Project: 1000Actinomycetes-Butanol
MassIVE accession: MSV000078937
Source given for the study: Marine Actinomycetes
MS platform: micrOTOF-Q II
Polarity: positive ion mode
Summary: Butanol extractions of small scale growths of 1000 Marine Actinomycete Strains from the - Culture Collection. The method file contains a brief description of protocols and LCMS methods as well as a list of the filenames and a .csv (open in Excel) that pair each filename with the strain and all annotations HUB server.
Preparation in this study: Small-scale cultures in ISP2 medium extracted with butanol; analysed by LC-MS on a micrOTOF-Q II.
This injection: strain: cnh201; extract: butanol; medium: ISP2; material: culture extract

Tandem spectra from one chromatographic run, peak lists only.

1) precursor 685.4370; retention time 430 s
strong (>30%): 685.4348

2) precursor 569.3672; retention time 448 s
strong (>30%): 569.3647
medium (5-30%): 158.9631 226.9546

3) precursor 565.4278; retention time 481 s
strong (>30%): 565.4243
medium (5-30%): 226.9528 563.3773
weak (<5%): 158.9630 310.3079

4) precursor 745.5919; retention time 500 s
strong (>30%): 745.5939
medium (5-30%): 467.3625 489.3538 490.3615 551.4965

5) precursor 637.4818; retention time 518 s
strong (>30%): 313.1847 397.2748 637.4849
medium (5-30%): 314.1859 315.1830 347.2905 398.2787 399.2721
weak (<5%): 226.9498 263.1961
